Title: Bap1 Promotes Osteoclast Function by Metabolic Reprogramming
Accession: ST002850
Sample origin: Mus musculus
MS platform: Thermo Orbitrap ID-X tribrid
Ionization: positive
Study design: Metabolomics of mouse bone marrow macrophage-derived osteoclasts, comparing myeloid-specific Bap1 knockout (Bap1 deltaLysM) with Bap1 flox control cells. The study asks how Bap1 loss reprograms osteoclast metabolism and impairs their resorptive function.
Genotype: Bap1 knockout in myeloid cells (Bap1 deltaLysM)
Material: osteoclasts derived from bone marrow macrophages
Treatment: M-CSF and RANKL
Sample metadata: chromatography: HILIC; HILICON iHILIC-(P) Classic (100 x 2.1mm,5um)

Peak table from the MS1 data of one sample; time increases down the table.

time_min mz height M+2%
1.08 373.245 1.5e5 -
1.11 772.619 1.3e5 -
1.11 264.180 1.2e5 -
1.11 405.210 1.2e5 -
1.11 865.650 1.1e5 -
1.11 828.555 1.0e5 -
1.11 87.063 1.0e5 -
1.11 87.064 9.7e4 -
1.11 89.955 8.5e4 -
1.13 84.510 1.6e5 -
1.13 84.509 1.6e5 -
1.13 81.394 1.5e5 -
1.13 81.395 1.5e5 -
1.13 528.272 1.4e5 -
1.13 797.623 1.2e5 -
1.13 690.544 8.1e4 -
1.16 752.522 1.6e5 -
1.16 716.559 1.5e5 -
1.16 722.533 1.4e5 -
1.16 359.229 1.0e5 -
1.16 680.450 8.5e4 -
1.16 265.165 8.4e4 -
1.19 798.565 1.6e5 -
1.22 466.329 1.6e5 -
1.22 223.108 1.3e5 -
1.22 405.234 1.2e5 -
1.22 620.393 1.2e5 -
1.22 729.591 1.1e5 -
1.22 548.335 1.0e5 -
1.22 472.276 9.5e4 -
1.22 172.133 8.1e4 -
1.22 115.075 5.2e4 -
1.25 703.539 1.4e5 -
1.25 580.361 1.4e5 -
1.25 217.155 1.1e5 -
1.25 371.228 9.9e4 -
1.25 352.233 8.9e4 -
1.25 90.091 5.3e4 -
1.27 253.128 1.2e5 -
1.27 247.166 1.1e5 -
1.27 123.080 1.0e5 -
1.27 288.253 7.8e4 -
1.30 506.360 1.3e5 -
1.33 386.327 1.6e5 -
1.33 440.250 8.3e4 -
1.36 300.192 1.6e5 -
1.36 286.176 1.3e5 -
1.36 397.245 1.2e5 -
1.39 751.546 1.2e5 -
1.39 260.160 6.4e4 -
1.41 214.155 1.4e5 -
1.41 551.319 1.2e5 -
1.41 428.250 1.1e5 -
1.44 290.171 1.6e5 -
1.44 454.266 1.3e5 -
1.44 88.022 1.1e5 -
1.44 132.056 9.5e4 -
1.47 74.096 1.2e5 -
1.47 107.070 5.7e4 -
1.53 247.167 7.6e4 -
1.53 318.282 5.4e4 -
1.53 744.553 5.3e4 -
1.53 747.573 3.9e4 -
1.56 98.071 1.2e5 -
1.56 90.055 1.1e5 -
1.56 198.087 1.0e5 -
1.56 176.093 9.3e4 -
1.56 460.270 7.1e4 -
1.56 767.578 4.8e4 -
1.56 837.619 3.6e4 -
1.56 769.594 3.3e4 -
1.56 533.403 2.2e4 -
1.58 235.913 3.9e4 -
1.58 124.076 3.8e4 -
1.58 167.082 1.8e4 -
1.61 120.066 1.5e5 -
1.61 262.238 8.4e4 -
1.61 233.915 4.5e4 -
1.64 197.103 5.8e4 -
1.64 97.040 5.2e4 -
1.64 123.058 2.8e4 -
1.64 332.693 2.5e4 -
1.64 119.060 2.4e4 -
1.64 752.558 2.2e4 -
1.64 364.233 1.7e4 -
1.67 161.092 1.6e5 -
1.67 146.980 1.1e5 -
1.67 110.071 6.2e4 -
1.67 446.225 5.0e4 -
1.67 106.053 3.8e4 -
1.67 190.107 3.2e4 -
1.67 96.044 2.5e4 -
1.67 393.286 2.3e4 -
1.67 70.065 2.1e4 -
1.67 120.081 1.9e4 -
1.67 382.244 1.5e4 -
1.70 144.066 1.0e5 -
1.70 402.071 4.3e4 -
1.70 165.113 4.3e4 -
1.70 146.081 4.0e4 -
